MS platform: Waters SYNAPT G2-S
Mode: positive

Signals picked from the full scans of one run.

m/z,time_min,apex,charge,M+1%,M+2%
230.8894,0.36,6.2e3,-,-,-
177.1121,0.36,4.5e3,-,-,-
327.2004,0.36,4.5e3,-,-,-
638.3936,0.36,4.4e3,1,50,-
659.4761,0.36,4.3e3,-,-,-
594.3675,0.36,4.0e3,1,51,-
482.3677,0.36,3.9e3,1,36,-
726.4461,0.36,3.7e3,1,49,-
550.3412,0.36,3.3e3,1,36,-
928.6910,0.36,3.1e3,1,61,-
89.0598,0.36,3.0e3,-,-,-
246.8615,0.36,2.7e3,-,-,-
489.2897,0.36,2.7e3,-,-,-
770.4718,0.36,2.6e3,1,45,-
490.2793,0.36,2.6e3,-,-,-
439.2527,0.36,2.6e3,-,-,-
577.3411,0.36,2.6e3,-,-,-
590.4249,0.36,2.4e3,-,-,-
192.9393,0.36,2.3e3,-,-,-
546.3981,0.36,2.3e3,-,-,-
721.5045,0.36,2.2e3,-,-,-
740.4626,0.36,2.2e3,-,-,-
194.9357,0.36,2.2e3,-,-,-
506.3160,0.36,2.2e3,-,-,-
593.4389,0.36,2.2e3,-,-,-
920.6478,0.36,2.0e3,-,-,-
814.4965,0.36,2.0e3,-,-,-
445.2638,0.36,2.0e3,-,-,-
637.4658,0.36,2.0e3,-,-,-
509.3661,0.36,1.9e3,-,-,-
502.3722,0.36,1.8e3,-,-,-
533.3383,0.36,1.8e3,-,-,-
186.8996,0.36,1.8e3,-,-,-
436.7744,0.36,1.8e3,-,-,-
511.3267,0.36,1.8e3,-,-,-
156.8895,0.36,1.7e3,-,-,-
440.8124,0.36,1.7e3,-,-,-
576.4816,0.36,1.7e3,-,-,-
480.7994,0.36,1.7e3,-,-,-
972.7145,0.36,1.6e3,-,-,-
790.5503,0.36,1.5e3,-,-,-
401.2359,0.36,1.5e3,-,-,-
265.1634,0.36,1.5e3,-,-,-
458.7866,0.36,1.4e3,-,-,-
561.8867,0.36,1.4e3,-,-,-
245.8650,0.36,1.4e3,-,-,-
460.1933,0.36,1.4e3,-,-,-
208.9118,0.36,1.3e3,-,-,-
170.9269,0.36,1.3e3,-,-,-
462.8250,0.36,1.3e3,-,-,-
645.4618,0.36,1.3e3,-,-,-
840.2902,0.36,1.2e3,-,-,-
391.2105,0.36,1.2e3,-,-,-
467.2988,0.36,1.1e3,-,-,-
270.2789,0.36,1.0e3,-,-,-
596.1964,0.36,1.0e3,-,-,-
307.1282,0.38,2.4e5,1,17,3
403.1829,0.38,2.2e5,1,21,3
279.0961,0.38,2.1e5,1,15,2
419.1568,0.38,1.1e5,1,21,10
288.2890,0.38,5.6e4,1,19,-
415.2105,0.38,4.8e4,1,28,5
228.2683,0.38,4.8e4,1,15,-
256.2993,0.38,3.2e4,1,19,-
316.3202,0.38,2.9e4,1,22,-
219.0759,0.38,2.8e4,1,13,-
275.1021,0.38,2.7e4,1,17,5
269.0989,0.38,2.1e4,1,21,6
261.0863,0.38,2.0e4,1,15,-
247.1071,0.38,2.0e4,1,17,-
708.5596,0.38,1.9e4,1,40,11
752.5855,0.38,1.9e4,1,45,14
119.0856,0.38,1.9e4,1,12,-
244.2632,0.38,1.6e4,1,19,-
796.6119,0.38,1.4e4,1,48,16
309.2780,0.38,1.3e4,1,26,-
664.5338,0.38,1.3e4,1,40,11
106.0287,0.38,1.3e4,-,-,-
229.0603,0.38,1.2e4,1,16,-
660.4869,0.38,1.2e4,1,34,15
284.3307,0.38,1.1e4,1,21,-
247.0708,0.38,1.0e4,1,15,-
149.0232,0.38,1.0e4,-,-,-
272.2942,0.38,9.9e3,1,15,-
572.4347,0.38,9.9e3,1,34,-
840.6380,0.38,9.7e3,1,57,15
704.5129,0.38,9.5e3,1,38,-
415.2527,0.38,8.9e3,1,24,-
608.3881,0.38,8.7e3,1,36,-
520.3311,0.38,8.2e3,1,45,-
476.3054,0.38,8.1e3,1,32,-
528.4088,0.38,7.6e3,1,33,-
459.2793,0.38,7.3e3,-,-,-
371.2266,0.38,7.1e3,-,-,-
201.0654,0.38,6.6e3,-,-,-
748.5389,0.38,6.5e3,1,48,-
432.2788,0.38,6.2e3,1,23,-
658.4714,0.38,6.1e3,-,-,-
381.2966,0.38,5.7e3,1,30,-
884.6639,0.38,5.5e3,1,57,-
